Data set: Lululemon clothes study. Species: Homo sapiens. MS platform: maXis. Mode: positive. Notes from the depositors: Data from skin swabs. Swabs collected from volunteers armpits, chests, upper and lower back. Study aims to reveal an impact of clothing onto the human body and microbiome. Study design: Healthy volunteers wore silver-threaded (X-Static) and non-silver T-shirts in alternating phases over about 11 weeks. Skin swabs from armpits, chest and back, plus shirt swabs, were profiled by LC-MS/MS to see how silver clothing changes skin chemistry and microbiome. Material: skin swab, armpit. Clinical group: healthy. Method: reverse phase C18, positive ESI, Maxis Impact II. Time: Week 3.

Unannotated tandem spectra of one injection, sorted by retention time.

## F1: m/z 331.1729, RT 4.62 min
| mass | INTENSITY |
| --- | --- |
| 85.0286 | 9 |
| 90.0570 | 9 |
| 113.0599 | 100 |
| 114.0635 | 20 |
| 149.0952 | 9 |
| 234.1574 | 8 |
| 240.2363 | 17 |
| 269.2017 | 8 |
| 272.1931 | 11 |
| 288.1044 | 9 |

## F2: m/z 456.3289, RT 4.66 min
| mass | INTENSITY |
| --- | --- |
| 85.0267 | 19 |
| 107.0822 | 21 |
| 131.1053 | 44 |
| 162.1120 | 21 |
| 190.1483 | 21 |
| 207.1556 | 20 |
| 293.1768 | 19 |
| 439.3221 | 68 |
| 454.3217 | 25 |
| 456.3299 | 100 |

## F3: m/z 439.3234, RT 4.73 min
| mass | INTENSITY |
| --- | --- |
| 94.0345 | 13 |
| 117.0897 | 34 |
| 121.1043 | 11 |
| 131.1066 | 100 |
| 131.1443 | 13 |
| 132.1075 | 25 |
| 161.0971 | 12 |
| 189.1478 | 40 |
| 363.2503 | 14 |
| 439.3212 | 24 |

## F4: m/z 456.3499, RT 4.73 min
| mass | INTENSITY |
| --- | --- |
| 99.0447 | 9 |
| 99.0812 | 12 |
| 131.1060 | 54 |
| 132.1114 | 10 |
| 189.1475 | 20 |
| 227.1248 | 9 |
| 439.3270 | 53 |
| 440.3346 | 9 |
| 454.2624 | 10 |
| 454.3145 | 100 |

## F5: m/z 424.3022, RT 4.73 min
| mass | INTENSITY |
| --- | --- |
| 85.0294 | 17 |
| 97.0718 | 11 |
| 121.0780 | 11 |
| 121.0991 | 17 |
| 181.1228 | 12 |
| 207.1875 | 12 |
| 209.1384 | 11 |
| 217.1908 | 12 |
| 245.1416 | 13 |
| 424.3049 | 100 |

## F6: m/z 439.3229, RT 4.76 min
| mass | INTENSITY |
| --- | --- |
| 94.0311 | 25 |
| 101.0595 | 24 |
| 131.1069 | 100 |
| 133.0602 | 26 |
| 165.0927 | 26 |
| 187.1500 | 24 |
| 261.2214 | 25 |
| 437.2478 | 28 |
| 437.3095 | 39 |
| 439.3190 | 45 |

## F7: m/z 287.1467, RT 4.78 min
| mass | INTENSITY |
| --- | --- |
| 93.0706 | 10 |
| 113.0593 | 100 |
| 114.0631 | 20 |
| 133.1028 | 13 |
| 165.1308 | 9 |
| 181.1037 | 10 |
| 213.1649 | 43 |
| 225.1613 | 18 |
| 253.1953 | 62 |
| 271.2063 | 57 |

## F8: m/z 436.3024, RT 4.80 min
| mass | INTENSITY |
| --- | --- |
| 99.0817 | 18 |
| 100.0827 | 11 |
| 125.0967 | 11 |
| 165.1307 | 12 |
| 169.1237 | 11 |
| 230.1161 | 12 |
| 269.1432 | 13 |
| 276.0842 | 12 |
| 383.2667 | 11 |
| 436.3073 | 100 |

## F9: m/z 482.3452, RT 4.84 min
| mass | INTENSITY |
| --- | --- |
| 85.0285 | 3 |
| 99.0812 | 3 |
| 148.1363 | 3 |
| 163.1100 | 4 |
| 173.1538 | 4 |
| 278.1062 | 3 |
| 303.2278 | 5 |
| 307.1878 | 4 |
| 473.2047 | 4 |
| 482.3481 | 100 |

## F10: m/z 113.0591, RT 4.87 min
| mass | INTENSITY |
| --- | --- |
| 113.0601 | 100 |

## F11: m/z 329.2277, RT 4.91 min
| mass | INTENSITY |
| --- | --- |
| 98.9847 | 29 |
| 174.9916 | 16 |
| 175.9962 | 4 |
| 176.9878 | 6 |
| 192.9943 | 4 |
| 250.9965 | 3 |
| 253.0007 | 9 |
| 309.1417 | 4 |
| 320.3125 | 4 |
| 329.2283 | 100 |

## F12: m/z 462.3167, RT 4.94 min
| mass | INTENSITY |
| --- | --- |
| 143.1018 | 14 |
| 144.1017 | 11 |
| 157.0478 | 11 |
| 171.1116 | 15 |
| 215.2032 | 11 |
| 243.1308 | 12 |
| 315.1723 | 11 |
| 332.0988 | 12 |
| 421.0271 | 12 |
| 462.3221 | 100 |

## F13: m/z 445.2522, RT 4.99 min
| mass | INTENSITY |
| --- | --- |
| 189.0668 | 11 |
| 199.0195 | 14 |
| 203.1410 | 13 |
| 245.1460 | 18 |
| 295.1169 | 13 |
| 299.1883 | 13 |
| 345.1633 | 12 |
| 442.3502 | 17 |
| 443.3582 | 17 |
| 445.2557 | 100 |

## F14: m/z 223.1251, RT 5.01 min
| mass | INTENSITY |
| --- | --- |
| 154.0775 | 16 |
| 163.1432 | 20 |
| 173.0491 | 14 |
| 173.0805 | 38 |
| 174.0927 | 17 |
| 174.1643 | 19 |
| 191.0216 | 15 |
| 202.1044 | 100 |
| 203.0886 | 16 |
| 223.1257 | 87 |

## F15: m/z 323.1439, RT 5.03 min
| mass | INTENSITY |
| --- | --- |
| 115.0734 | 13 |
| 117.0946 | 14 |
| 173.1172 | 15 |
| 190.0073 | 15 |
| 223.1281 | 12 |
| 237.1259 | 16 |
| 293.1224 | 18 |
| 302.1927 | 17 |
| 321.2011 | 13 |
| 323.1451 | 100 |

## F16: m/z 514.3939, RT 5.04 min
| mass | INTENSITY |
| --- | --- |
| 131.1045 | 44 |
| 149.1221 | 11 |
| 183.0960 | 15 |
| 189.1505 | 14 |
| 208.1573 | 11 |
| 233.1790 | 13 |
| 359.2339 | 11 |
| 497.3680 | 55 |
| 498.3702 | 18 |
| 514.3975 | 100 |

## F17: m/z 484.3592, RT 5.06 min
| mass | INTENSITY |
| --- | --- |
| 85.0339 | 13 |
| 97.1025 | 11 |
| 111.0814 | 19 |
| 127.1099 | 10 |
| 221.1180 | 9 |
| 239.1381 | 9 |
| 256.2739 | 11 |
| 281.2447 | 23 |
| 283.1562 | 9 |
| 484.3562 | 100 |

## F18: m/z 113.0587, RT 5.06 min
| mass | INTENSITY |
| --- | --- |
| 109.3399 | 22 |
| 113.0608 | 100 |

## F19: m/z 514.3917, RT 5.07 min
| mass | INTENSITY |
| --- | --- |
| 117.0890 | 10 |
| 131.1052 | 58 |
| 189.1467 | 39 |
| 190.1496 | 14 |
| 207.1552 | 10 |
| 247.1891 | 16 |
| 497.2762 | 7 |
| 497.3657 | 43 |
| 498.3716 | 14 |
| 514.3934 | 100 |

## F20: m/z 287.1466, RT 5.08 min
| mass | INTENSITY |
| --- | --- |
| 113.0591 | 100 |
| 114.0629 | 10 |
| 118.0876 | 12 |
| 161.1293 | 13 |
| 172.9412 | 13 |
| 178.0592 | 12 |
| 207.1609 | 12 |
| 236.0899 | 18 |
| 268.2589 | 10 |
| 269.0509 | 11 |

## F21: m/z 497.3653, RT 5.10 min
| mass | INTENSITY |
| --- | --- |
| 101.0952 | 11 |
| 109.0987 | 13 |
| 117.0891 | 19 |
| 131.1075 | 100 |
| 132.1113 | 19 |
| 175.1329 | 13 |
| 189.1476 | 50 |
| 247.1877 | 17 |
| 494.9047 | 13 |
| 497.3651 | 26 |

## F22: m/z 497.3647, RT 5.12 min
| mass | INTENSITY |
| --- | --- |
| 130.9775 | 31 |
| 131.0856 | 33 |
| 131.1064 | 100 |
| 177.0829 | 31 |
| 189.1470 | 34 |
| 196.0636 | 35 |
| 290.1226 | 42 |
| 305.2292 | 32 |
| 393.0908 | 35 |
| 495.3478 | 40 |

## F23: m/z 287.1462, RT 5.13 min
| mass | INTENSITY |
| --- | --- |
| 85.0983 | 6 |
| 95.0846 | 6 |
| 113.0595 | 73 |
| 114.0617 | 17 |
| 146.0832 | 6 |
| 238.2499 | 11 |
| 250.2540 | 17 |
| 268.2626 | 100 |
| 269.2655 | 34 |
| 270.2690 | 8 |

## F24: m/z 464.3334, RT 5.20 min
| mass | INTENSITY |
| --- | --- |
| 99.0828 | 12 |
| 123.0605 | 6 |
| 171.1124 | 9 |
| 191.1017 | 5 |
| 302.2970 | 5 |
| 323.2320 | 5 |
| 427.2625 | 6 |
| 453.1740 | 7 |
| 461.2818 | 5 |
| 464.3369 | 100 |

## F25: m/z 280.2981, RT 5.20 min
| mass | INTENSITY |
| --- | --- |
| 83.0571 | 7 |
| 129.0568 | 6 |
| 135.0059 | 6 |
| 135.0846 | 10 |
| 170.1874 | 8 |
| 223.1016 | 6 |
| 234.1487 | 8 |
| 248.2068 | 9 |
| 268.0957 | 10 |
| 280.2999 | 100 |

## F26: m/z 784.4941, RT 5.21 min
| mass | INTENSITY |
| --- | --- |
| 268.2625 | 61 |
| 269.2638 | 15 |
| 311.2183 | 6 |
| 367.1808 | 4 |
| 370.2943 | 100 |
| 371.3241 | 38 |
| 372.3247 | 9 |
| 437.1931 | 5 |

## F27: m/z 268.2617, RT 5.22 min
| mass | INTENSITY |
| --- | --- |
| 97.1008 | 12 |
| 109.1008 | 9 |
| 155.0479 | 10 |
| 169.0485 | 10 |
| 189.1051 | 9 |
| 209.1121 | 9 |
| 245.0912 | 11 |
| 249.1328 | 9 |
| 250.2530 | 13 |
| 268.2618 | 100 |

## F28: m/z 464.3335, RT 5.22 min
| mass | INTENSITY |
| --- | --- |
| 99.0792 | 21 |
| 117.0923 | 16 |
| 155.1049 | 15 |
| 157.1198 | 16 |
| 189.1572 | 15 |
| 190.1774 | 15 |
| 241.1385 | 15 |
| 319.1555 | 14 |
| 322.1153 | 15 |
| 464.3366 | 100 |

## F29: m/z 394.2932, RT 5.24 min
| mass | INTENSITY |
| --- | --- |
| 107.0852 | 9 |
| 117.0663 | 7 |
| 167.1068 | 8 |
| 201.1488 | 8 |
| 265.1423 | 7 |
| 277.1436 | 10 |
| 333.2082 | 8 |
| 335.2991 | 8 |
| 335.3585 | 8 |
| 394.2925 | 100 |

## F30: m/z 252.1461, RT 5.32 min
| mass | INTENSITY |
| --- | --- |
| 98.1024 | 23 |
| 146.0642 | 24 |
| 164.0756 | 24 |
| 174.0873 | 51 |
| 183.1016 | 25 |
| 191.0566 | 31 |
| 209.0722 | 41 |
| 231.1248 | 39 |
| 249.1022 | 26 |
| 252.1474 | 100 |

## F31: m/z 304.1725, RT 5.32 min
| mass | INTENSITY |
| --- | --- |
| 95.0844 | 22 |
| 109.1031 | 21 |
| 113.0595 | 100 |
| 151.0594 | 22 |
| 178.0439 | 23 |
| 231.1628 | 18 |
| 249.2212 | 19 |
| 259.0208 | 22 |
| 287.1020 | 31 |
| 302.2969 | 25 |

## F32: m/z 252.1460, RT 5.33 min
| mass | INTENSITY |
| --- | --- |
| 151.0249 | 9 |
| 174.0836 | 8 |
| 195.1168 | 10 |
| 203.1109 | 10 |
| 204.1142 | 8 |
| 223.0863 | 10 |
| 231.0967 | 13 |
| 231.1239 | 50 |
| 249.0934 | 11 |
| 252.1468 | 100 |

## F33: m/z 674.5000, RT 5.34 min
| mass | INTENSITY |
| --- | --- |
| 91.0557 | 16 |
| 117.0905 | 39 |
| 175.1313 | 26 |
| 233.1725 | 29 |
| 353.1365 | 23 |
| 365.1257 | 27 |
| 366.2935 | 65 |
| 425.3100 | 18 |
| 657.4828 | 36 |
| 674.5023 | 100 |

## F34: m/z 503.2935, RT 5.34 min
| mass | INTENSITY |
| --- | --- |
| 135.0844 | 9 |
| 135.1168 | 8 |
| 177.1016 | 8 |
| 203.0884 | 9 |
| 209.0056 | 6 |
| 214.2492 | 10 |
| 236.2098 | 7 |
| 323.1813 | 9 |
| 487.2613 | 7 |
| 503.2962 | 100 |

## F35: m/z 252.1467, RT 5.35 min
| mass | INTENSITY |
| --- | --- |
| 145.0706 | 5 |
| 151.0275 | 5 |
| 174.0896 | 16 |
| 181.1224 | 5 |
| 202.1032 | 5 |
| 203.0528 | 6 |
| 203.1113 | 11 |
| 231.1244 | 32 |
| 249.0972 | 8 |
| 252.1486 | 100 |

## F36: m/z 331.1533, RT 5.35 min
| mass | INTENSITY |
| --- | --- |
| 121.1086 | 9 |
| 148.9871 | 75 |
| 149.0584 | 100 |
| 150.0637 | 16 |
| 166.9975 | 10 |
| 173.1225 | 12 |
| 201.1605 | 9 |
| 268.2634 | 14 |
| 329.2292 | 12 |
| 331.1530 | 15 |

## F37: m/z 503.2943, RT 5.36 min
| mass | INTENSITY |
| --- | --- |
| 117.0924 | 10 |
| 137.0194 | 11 |
| 159.0836 | 10 |
| 193.1607 | 9 |
| 202.1559 | 13 |
| 265.1234 | 10 |
| 327.2505 | 11 |
| 359.2340 | 10 |
| 495.1799 | 12 |
| 503.2970 | 100 |

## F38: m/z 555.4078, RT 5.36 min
| mass | INTENSITY |
| --- | --- |
| 125.0945 | 11 |
| 131.0816 | 11 |
| 131.1070 | 100 |
| 132.1106 | 17 |
| 157.1454 | 10 |
| 173.1268 | 11 |
| 189.1483 | 40 |
| 244.2287 | 12 |
| 337.1083 | 12 |
| 487.3452 | 12 |

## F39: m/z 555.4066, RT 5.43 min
| mass | INTENSITY |
| --- | --- |
| 117.0905 | 15 |
| 131.1058 | 100 |
| 132.1096 | 15 |
| 175.1325 | 11 |
| 189.1476 | 43 |
| 190.1476 | 11 |
| 242.2763 | 8 |
| 247.1908 | 21 |
| 251.1822 | 10 |
| 337.1038 | 11 |

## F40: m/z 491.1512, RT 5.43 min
| mass | INTENSITY |
| --- | --- |
| 105.0311 | 20 |
| 149.0598 | 20 |
| 160.9887 | 17 |
| 334.0976 | 92 |
| 336.0633 | 18 |
| 371.0784 | 24 |
| 446.2733 | 21 |
| 475.1031 | 24 |
| 488.3256 | 91 |
| 489.3344 | 100 |

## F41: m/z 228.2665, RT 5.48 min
| mass | INTENSITY |
| --- | --- |
| 97.0952 | 19 |
| 99.0793 | 16 |
| 103.0430 | 18 |
| 111.0799 | 19 |
| 135.1194 | 16 |
| 141.1034 | 18 |
| 149.1297 | 23 |
| 151.0400 | 17 |
| 211.1045 | 23 |
| 228.2698 | 100 |

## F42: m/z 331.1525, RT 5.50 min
| mass | INTENSITY |
| --- | --- |
| 99.0433 | 26 |
| 148.9869 | 83 |
| 149.0597 | 100 |
| 166.9972 | 26 |
| 223.0628 | 29 |
| 223.1695 | 26 |
| 225.0399 | 33 |
| 237.2231 | 25 |
| 295.2191 | 35 |
| 331.1559 | 46 |

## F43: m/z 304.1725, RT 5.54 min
| mass | INTENSITY |
| --- | --- |
| 113.0601 | 100 |
| 113.0864 | 7 |
| 115.1136 | 7 |
| 215.0715 | 9 |
| 259.1737 | 8 |
| 263.0934 | 7 |
| 281.1059 | 8 |
| 285.2970 | 11 |
| 287.1411 | 9 |
| 302.3024 | 13 |

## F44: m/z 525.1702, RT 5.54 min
| mass | INTENSITY |
| --- | --- |
| 99.0808 | 10 |
| 115.0752 | 10 |
| 117.0907 | 7 |
| 157.1206 | 21 |
| 193.1285 | 6 |
| 194.1078 | 6 |
| 211.0600 | 6 |
| 247.1778 | 6 |
| 264.1539 | 6 |
| 525.1718 | 100 |

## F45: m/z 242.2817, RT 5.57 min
| mass | INTENSITY |
| --- | --- |
| 113.0627 | 7 |
| 123.1174 | 5 |
| 127.1067 | 5 |
| 149.0974 | 5 |
| 177.0720 | 6 |
| 183.1817 | 8 |
| 201.2050 | 5 |
| 209.1548 | 5 |
| 223.1690 | 5 |
| 242.2810 | 100 |

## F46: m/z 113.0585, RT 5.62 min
| mass | INTENSITY |
| --- | --- |
| 113.0631 | 100 |
| 113.1991 | 9 |
| 113.3051 | 24 |
| 113.4429 | 10 |

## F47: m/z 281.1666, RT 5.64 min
| mass | INTENSITY |
| --- | --- |
| 174.0892 | 20 |
| 183.1094 | 16 |
| 191.0567 | 15 |
| 196.1167 | 14 |
| 203.1066 | 46 |
| 209.0685 | 14 |
| 231.0889 | 22 |
| 249.0972 | 15 |
| 260.1419 | 15 |
| 281.1682 | 100 |

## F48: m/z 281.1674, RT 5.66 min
| mass | INTENSITY |
| --- | --- |
| 115.0104 | 9 |
| 135.0843 | 8 |
| 174.0883 | 10 |
| 191.0582 | 10 |
| 203.1107 | 43 |
| 213.0904 | 8 |
| 231.0901 | 8 |
| 249.1014 | 11 |
| 260.1417 | 31 |
| 281.1685 | 100 |

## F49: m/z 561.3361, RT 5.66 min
| mass | INTENSITY |
| --- | --- |
| 153.0925 | 7 |
| 155.1048 | 6 |
| 173.1353 | 6 |
| 264.1058 | 6 |
| 285.1878 | 5 |
| 312.2730 | 6 |
| 405.2095 | 6 |
| 415.2731 | 9 |
| 465.8040 | 6 |
| 561.3392 | 100 |

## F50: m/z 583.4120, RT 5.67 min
| mass | INTENSITY |
| --- | --- |
| 99.0789 | 41 |
| 157.1209 | 100 |
| 157.1477 | 31 |
| 158.1228 | 45 |
| 215.1612 | 60 |
| 233.1722 | 37 |
| 291.2136 | 42 |
| 503.3266 | 34 |
| 523.3765 | 83 |
| 524.3919 | 64 |

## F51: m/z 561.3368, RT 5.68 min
| mass | INTENSITY |
| --- | --- |
| 189.1573 | 7 |
| 227.1320 | 7 |
| 256.3066 | 6 |
| 281.1534 | 8 |
| 314.2967 | 7 |
| 359.1698 | 7 |
| 367.2805 | 7 |
| 516.9967 | 7 |
| 559.2727 | 7 |
| 561.3397 | 100 |

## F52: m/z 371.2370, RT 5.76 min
| mass | INTENSITY |
| --- | --- |
| 135.1050 | 11 |
| 137.0914 | 15 |
| 147.1151 | 11 |
| 185.1169 | 12 |
| 209.1464 | 14 |
| 255.1278 | 11 |
| 259.0714 | 11 |
| 268.2775 | 14 |
| 351.2556 | 20 |
| 371.2385 | 100 |

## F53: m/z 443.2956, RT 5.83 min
| mass | INTENSITY |
| --- | --- |
| 95.0473 | 7 |
| 175.0929 | 8 |
| 176.1407 | 7 |
| 215.1448 | 8 |
| 247.1186 | 8 |
| 315.2325 | 7 |
| 332.1750 | 7 |
| 424.3427 | 8 |
| 427.2694 | 8 |
| 443.2966 | 100 |

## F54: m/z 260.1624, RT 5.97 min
| mass | INTENSITY |
| --- | --- |
| 163.0798 | 13 |
| 173.0467 | 9 |
| 174.0894 | 14 |
| 193.0530 | 10 |
| 193.1222 | 15 |
| 203.1124 | 50 |
| 205.0689 | 14 |
| 213.9174 | 9 |
| 223.0778 | 12 |
| 260.1631 | 100 |

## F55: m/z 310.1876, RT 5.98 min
| mass | INTENSITY |
| --- | --- |
| 145.0649 | 6 |
| 165.0850 | 5 |
| 172.0659 | 5 |
| 173.0469 | 7 |
| 174.0904 | 15 |
| 203.1136 | 16 |
| 249.0998 | 9 |
| 281.1675 | 6 |
| 307.1386 | 6 |
| 310.1902 | 100 |

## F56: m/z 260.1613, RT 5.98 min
| mass | INTENSITY |
| --- | --- |
| 143.1095 | 7 |
| 153.0660 | 10 |
| 154.0742 | 11 |
| 173.0518 | 7 |
| 174.0894 | 23 |
| 184.0949 | 10 |
| 191.0667 | 12 |
| 203.1140 | 12 |
| 249.0966 | 14 |
| 260.1632 | 100 |

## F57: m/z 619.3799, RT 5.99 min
| mass | INTENSITY |
| --- | --- |
| 149.1006 | 5 |
| 199.1437 | 5 |
| 206.1114 | 6 |
| 213.1163 | 5 |
| 226.1193 | 7 |
| 259.1526 | 5 |
| 310.1382 | 5 |
| 339.6845 | 5 |
| 469.1989 | 6 |
| 619.3818 | 100 |

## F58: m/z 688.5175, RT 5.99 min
| mass | INTENSITY |
| --- | --- |
| 117.0920 | 13 |
| 131.1062 | 39 |
| 132.1292 | 10 |
| 136.1237 | 10 |
| 189.1470 | 19 |
| 190.1517 | 10 |
| 217.1278 | 9 |
| 604.4219 | 13 |
| 671.4965 | 19 |
| 688.5187 | 100 |

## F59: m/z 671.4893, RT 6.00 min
| mass | INTENSITY |
| --- | --- |
| 117.0906 | 8 |
| 131.1060 | 100 |
| 159.1380 | 6 |
| 175.1322 | 8 |
| 189.1475 | 31 |
| 190.1529 | 5 |
| 247.1897 | 12 |
| 291.2202 | 7 |
| 603.4024 | 9 |
| 671.4938 | 14 |

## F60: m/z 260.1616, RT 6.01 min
| mass | INTENSITY |
| --- | --- |
| 111.1027 | 10 |
| 145.0717 | 14 |
| 174.0880 | 25 |
| 185.1524 | 12 |
| 203.0913 | 12 |
| 211.1329 | 12 |
| 229.0719 | 12 |
| 247.0958 | 14 |
| 249.1023 | 11 |
| 260.1629 | 100 |

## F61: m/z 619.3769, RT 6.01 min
| mass | INTENSITY |
| --- | --- |
| 148.0564 | 11 |
| 163.1151 | 11 |
| 225.1554 | 16 |
| 227.1379 | 11 |
| 227.9355 | 15 |
| 261.1839 | 12 |
| 407.3253 | 14 |
| 471.2920 | 14 |
| 551.7629 | 12 |
| 619.3824 | 100 |

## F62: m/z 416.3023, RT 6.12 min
| mass | INTENSITY |
| --- | --- |
| 99.0823 | 18 |
| 101.0882 | 11 |
| 117.0920 | 100 |
| 146.1073 | 10 |
| 175.1325 | 77 |
| 219.2129 | 12 |
| 233.1746 | 32 |
| 234.1729 | 13 |
| 367.2636 | 13 |
| 407.3004 | 15 |

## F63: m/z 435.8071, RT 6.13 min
| mass | INTENSITY |
| --- | --- |
| 81.0291 | 71 |
| 137.1057 | 78 |
| 232.1538 | 80 |
| 252.1535 | 80 |
| 290.1536 | 73 |
| 299.1300 | 100 |
| 389.2537 | 84 |
| 416.3013 | 80 |
| 427.2962 | 86 |
| 431.3761 | 82 |

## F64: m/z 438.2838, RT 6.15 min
| mass | INTENSITY |
| --- | --- |
| 117.0902 | 16 |
| 137.0963 | 9 |
| 183.1338 | 10 |
| 203.1112 | 9 |
| 371.2029 | 10 |
| 389.2525 | 9 |
| 435.2768 | 10 |
| 435.7973 | 11 |
| 436.2043 | 23 |
| 438.2860 | 100 |

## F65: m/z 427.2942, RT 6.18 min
| mass | INTENSITY |
| --- | --- |
| 88.0484 | 38 |
| 113.0614 | 40 |
| 115.0757 | 42 |
| 117.0892 | 40 |
| 135.1241 | 41 |
| 175.1298 | 100 |
| 233.1656 | 47 |
| 275.1953 | 41 |
| 283.1532 | 43 |
| 313.2003 | 40 |

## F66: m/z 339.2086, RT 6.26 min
| mass | INTENSITY |
| --- | --- |
| 153.0288 | 8 |
| 173.0427 | 10 |
| 191.0573 | 15 |
| 203.1125 | 40 |
| 231.0912 | 11 |
| 246.1341 | 8 |
| 249.1005 | 9 |
| 289.1324 | 16 |
| 316.1455 | 9 |
| 339.2121 | 100 |

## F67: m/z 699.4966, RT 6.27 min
| mass | INTENSITY |
| --- | --- |
| 99.0806 | 32 |
| 101.0957 | 29 |
| 115.0760 | 26 |
| 157.1211 | 100 |
| 175.1322 | 29 |
| 215.1643 | 83 |
| 273.2089 | 39 |
| 331.2468 | 24 |
| 639.4686 | 84 |
| 640.4709 | 43 |

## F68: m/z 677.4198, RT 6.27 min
| mass | INTENSITY |
| --- | --- |
| 138.0659 | 6 |
| 153.1348 | 7 |
| 231.0871 | 6 |
| 253.1779 | 6 |
| 348.1969 | 12 |
| 348.7285 | 6 |
| 349.1935 | 7 |
| 369.2759 | 7 |
| 482.2461 | 6 |
| 677.4226 | 100 |

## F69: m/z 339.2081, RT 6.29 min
| mass | INTENSITY |
| --- | --- |
| 134.1072 | 54 |
| 153.0953 | 51 |
| 174.0908 | 57 |
| 203.1167 | 86 |
| 232.1325 | 49 |
| 239.2098 | 58 |
| 249.0973 | 58 |
| 289.1308 | 100 |
| 290.1807 | 49 |
| 296.1204 | 61 |

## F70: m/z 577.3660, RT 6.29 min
| mass | INTENSITY |
| --- | --- |
| 195.0975 | 3 |
| 202.0315 | 5 |
| 212.0949 | 4 |
| 289.1849 | 5 |
| 298.0529 | 4 |
| 301.1794 | 4 |
| 360.1444 | 5 |
| 392.2667 | 4 |
| 575.4008 | 4 |
| 577.3702 | 100 |

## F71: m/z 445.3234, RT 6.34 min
| mass | INTENSITY |
| --- | --- |
| 86.9919 | 10 |
| 117.0921 | 75 |
| 118.0954 | 14 |
| 135.1122 | 10 |
| 175.1335 | 100 |
| 233.1743 | 28 |
| 291.2162 | 20 |
| 309.2239 | 10 |
| 363.3169 | 11 |
| 367.2594 | 10 |

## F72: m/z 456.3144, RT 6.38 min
| mass | INTENSITY |
| --- | --- |
| 81.0313 | 25 |
| 117.0890 | 100 |
| 175.1303 | 33 |
| 186.1225 | 24 |
| 233.1738 | 35 |
| 291.2133 | 25 |
| 331.2093 | 22 |
| 349.2542 | 24 |
| 389.2470 | 25 |
| 429.2763 | 23 |

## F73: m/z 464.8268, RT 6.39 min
| mass | INTENSITY |
| --- | --- |
| 81.0293 | 41 |
| 117.0909 | 100 |
| 175.1300 | 61 |
| 215.1416 | 33 |
| 233.1688 | 34 |
| 252.1451 | 34 |
| 385.2902 | 41 |
| 389.2451 | 34 |
| 447.2841 | 41 |
| 456.3200 | 31 |

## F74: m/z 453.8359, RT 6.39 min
| mass | INTENSITY |
| --- | --- |
| 81.0316 | 29 |
| 99.0831 | 23 |
| 117.0903 | 100 |
| 173.1541 | 17 |
| 175.1298 | 77 |
| 233.1733 | 52 |
| 262.1832 | 32 |
| 291.2202 | 35 |
| 407.2970 | 26 |
| 447.2999 | 19 |

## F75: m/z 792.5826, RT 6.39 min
| mass | INTENSITY |
| --- | --- |
| 115.1118 | 72 |
| 117.0905 | 100 |
| 173.1527 | 98 |
| 174.1551 | 34 |
| 175.1332 | 75 |
| 231.1939 | 22 |
| 232.2024 | 19 |
| 233.1725 | 68 |
| 291.2169 | 29 |
| 349.2572 | 25 |

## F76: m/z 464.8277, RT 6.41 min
| mass | INTENSITY |
| --- | --- |
| 117.0914 | 100 |
| 175.1192 | 33 |
| 177.0991 | 31 |
| 186.1266 | 30 |
| 233.1724 | 72 |
| 274.1914 | 35 |
| 313.2007 | 35 |
| 373.2239 | 32 |
| 448.2902 | 53 |
| 463.2989 | 89 |

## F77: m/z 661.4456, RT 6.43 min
| mass | INTENSITY |
| --- | --- |
| 265.1006 | 4 |
| 453.3286 | 4 |
| 543.3823 | 5 |
| 544.3972 | 4 |
| 561.3956 | 5 |
| 586.3613 | 3 |
| 619.3956 | 7 |
| 620.4047 | 4 |
| 659.4316 | 4 |
| 661.4506 | 100 |

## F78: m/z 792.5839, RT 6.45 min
| mass | INTENSITY |
| --- | --- |
| 115.1114 | 67 |
| 117.0906 | 100 |
| 119.0940 | 12 |
| 159.1350 | 14 |
| 173.1534 | 73 |
| 174.1569 | 15 |
| 175.1319 | 78 |
| 231.1940 | 29 |
| 233.1743 | 51 |
| 291.2168 | 23 |

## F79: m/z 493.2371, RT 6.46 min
| mass | INTENSITY |
| --- | --- |
| 187.1464 | 11 |
| 197.0798 | 11 |
| 198.0931 | 11 |
| 211.0516 | 11 |
| 421.2088 | 19 |
| 421.4399 | 15 |
| 457.3374 | 11 |
| 490.7926 | 11 |
| 491.2207 | 11 |
| 493.2414 | 100 |

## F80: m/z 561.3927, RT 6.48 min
| mass | INTENSITY |
| --- | --- |
| 115.1094 | 9 |
| 142.9754 | 8 |
| 227.1224 | 9 |
| 317.7369 | 8 |
| 393.2956 | 7 |
| 485.3061 | 8 |
| 554.6935 | 8 |
| 555.3765 | 11 |
| 559.3791 | 50 |
| 561.3933 | 100 |

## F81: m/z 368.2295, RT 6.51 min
| mass | INTENSITY |
| --- | --- |
| 99.0830 | 9 |
| 174.0902 | 11 |
| 191.0556 | 10 |
| 202.1048 | 9 |
| 203.1143 | 12 |
| 289.1289 | 13 |
| 307.1403 | 10 |
| 339.2011 | 9 |
| 347.1779 | 24 |
| 368.2322 | 100 |

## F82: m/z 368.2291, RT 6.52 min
| mass | INTENSITY |
| --- | --- |
| 173.0482 | 14 |
| 174.0906 | 15 |
| 203.1082 | 22 |
| 231.0883 | 11 |
| 232.1380 | 24 |
| 249.0973 | 19 |
| 261.1627 | 11 |
| 347.1750 | 10 |
| 348.1760 | 14 |
| 368.2334 | 100 |

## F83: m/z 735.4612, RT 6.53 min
| mass | INTENSITY |
| --- | --- |
| 117.0816 | 3 |
| 211.1387 | 4 |
| 215.1889 | 3 |
| 377.2151 | 5 |
| 378.2149 | 3 |
| 430.2721 | 4 |
| 433.2183 | 4 |
| 545.2287 | 3 |
| 733.4965 | 4 |
| 735.4651 | 100 |

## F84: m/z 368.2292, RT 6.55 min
| mass | INTENSITY |
| --- | --- |
| 81.0313 | 15 |
| 115.0968 | 16 |
| 194.1138 | 24 |
| 199.1289 | 16 |
| 203.1116 | 24 |
| 289.1313 | 23 |
| 290.1803 | 15 |
| 307.1388 | 28 |
| 347.1699 | 23 |
| 368.2298 | 100 |

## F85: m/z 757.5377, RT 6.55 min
| mass | INTENSITY |
| --- | --- |
| 133.0867 | 27 |
| 157.1225 | 73 |
| 175.1322 | 25 |
| 215.1643 | 83 |
| 327.1925 | 24 |
| 331.2430 | 26 |
| 349.2538 | 43 |
| 619.4387 | 50 |
| 697.5099 | 100 |
| 698.5114 | 54 |

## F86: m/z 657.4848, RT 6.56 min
| mass | INTENSITY |
| --- | --- |
| 115.1119 | 54 |
| 117.0910 | 17 |
| 173.1527 | 86 |
| 174.1562 | 22 |
| 231.1941 | 65 |
| 249.2028 | 26 |
| 289.2337 | 15 |
| 361.2347 | 15 |
| 597.4589 | 100 |
| 598.4603 | 31 |

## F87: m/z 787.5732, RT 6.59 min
| mass | INTENSITY |
| --- | --- |
| 117.0932 | 10 |
| 131.1065 | 100 |
| 132.1097 | 9 |
| 175.1337 | 11 |
| 189.1486 | 48 |
| 190.1535 | 11 |
| 207.1592 | 9 |
| 233.1745 | 15 |
| 247.1869 | 10 |
| 305.2298 | 13 |

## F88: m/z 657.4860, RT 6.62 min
| mass | INTENSITY |
| --- | --- |
| 101.0974 | 23 |
| 115.1125 | 57 |
| 173.1541 | 100 |
| 175.1550 | 20 |
| 191.1630 | 25 |
| 231.1967 | 25 |
| 233.1735 | 23 |
| 249.2073 | 24 |
| 367.2619 | 18 |
| 597.4565 | 99 |

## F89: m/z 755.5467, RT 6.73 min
| mass | INTENSITY |
| --- | --- |
| 99.0802 | 26 |
| 115.0747 | 11 |
| 117.0908 | 12 |
| 157.1221 | 100 |
| 158.1246 | 8 |
| 175.1321 | 12 |
| 215.1635 | 49 |
| 233.1749 | 13 |
| 273.2054 | 15 |
| 755.5503 | 10 |

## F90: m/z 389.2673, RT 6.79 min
| mass | INTENSITY |
| --- | --- |
| 81.0695 | 22 |
| 99.0815 | 80 |
| 101.0964 | 22 |
| 115.0740 | 38 |
| 117.0910 | 91 |
| 157.1222 | 89 |
| 175.1319 | 100 |
| 233.1754 | 47 |
| 291.2144 | 30 |
| 309.2303 | 23 |

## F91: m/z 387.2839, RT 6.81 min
| mass | INTENSITY |
| --- | --- |
| 99.0801 | 62 |
| 115.0738 | 25 |
| 117.0910 | 100 |
| 157.1222 | 45 |
| 175.1315 | 56 |
| 176.1369 | 19 |
| 233.1748 | 40 |
| 273.1541 | 16 |
| 291.2153 | 27 |
| 349.2570 | 24 |

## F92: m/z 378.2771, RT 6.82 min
| mass | INTENSITY |
| --- | --- |
| 99.0812 | 39 |
| 101.0988 | 16 |
| 115.0764 | 22 |
| 117.0923 | 100 |
| 157.1243 | 19 |
| 175.1323 | 43 |
| 176.1408 | 21 |
| 195.1225 | 18 |
| 233.1750 | 16 |
| 291.2142 | 13 |

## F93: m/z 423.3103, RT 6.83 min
| mass | INTENSITY |
| --- | --- |
| 116.0779 | 30 |
| 117.0907 | 100 |
| 131.1087 | 54 |
| 135.1012 | 54 |
| 175.1329 | 50 |
| 233.1759 | 42 |
| 239.1448 | 36 |
| 315.2979 | 31 |
| 353.7157 | 32 |
| 421.3524 | 42 |

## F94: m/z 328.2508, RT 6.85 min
| mass | INTENSITY |
| --- | --- |
| 99.0874 | 18 |
| 115.0718 | 32 |
| 117.0905 | 100 |
| 117.1144 | 19 |
| 118.0949 | 18 |
| 173.1559 | 18 |
| 175.1331 | 95 |
| 176.1375 | 37 |
| 233.1735 | 53 |
| 309.2169 | 18 |

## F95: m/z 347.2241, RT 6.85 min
| mass | INTENSITY |
| --- | --- |
| 113.0597 | 11 |
| 117.0907 | 11 |
| 191.0554 | 15 |
| 203.1113 | 39 |
| 232.0878 | 12 |
| 232.1320 | 28 |
| 261.1578 | 11 |
| 287.1062 | 11 |
| 289.1298 | 20 |
| 347.2260 | 100 |

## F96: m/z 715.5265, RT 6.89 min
| mass | INTENSITY |
| --- | --- |
| 101.0978 | 12 |
| 115.1118 | 39 |
| 173.1531 | 72 |
| 175.1301 | 15 |
| 191.1641 | 14 |
| 231.1943 | 45 |
| 249.2071 | 25 |
| 289.2340 | 17 |
| 655.5002 | 100 |
| 656.5024 | 29 |

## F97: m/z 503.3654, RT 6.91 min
| mass | INTENSITY |
| --- | --- |
| 99.0778 | 42 |
| 101.0972 | 33 |
| 115.0774 | 98 |
| 117.0903 | 74 |
| 175.1311 | 100 |
| 233.1773 | 47 |
| 291.2174 | 43 |
| 485.2807 | 41 |
| 501.3322 | 37 |
| 501.3749 | 49 |

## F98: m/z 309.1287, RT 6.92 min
| mass | INTENSITY |
| --- | --- |
| 107.1007 | 6 |
| 127.0958 | 5 |
| 159.0258 | 3 |
| 162.9091 | 5 |
| 291.2092 | 7 |
| 293.2529 | 5 |
| 309.1300 | 100 |

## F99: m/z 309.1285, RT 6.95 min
| mass | INTENSITY |
| --- | --- |
| 109.0654 | 5 |
| 227.1317 | 4 |
| 249.2646 | 7 |
| 258.8759 | 4 |
| 274.8773 | 4 |
| 291.0764 | 6 |
| 291.2225 | 5 |
| 293.2413 | 8 |
| 307.1875 | 5 |
| 309.1286 | 100 |

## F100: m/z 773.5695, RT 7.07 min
| mass | INTENSITY |
| --- | --- |
| 115.1314 | 54 |
| 173.1836 | 85 |
| 175.1628 | 16 |
| 231.2342 | 42 |
| 232.2380 | 11 |
| 233.2149 | 17 |
| 249.2467 | 23 |
| 307.3040 | 14 |
| 713.6633 | 100 |
| 714.6687 | 38 |
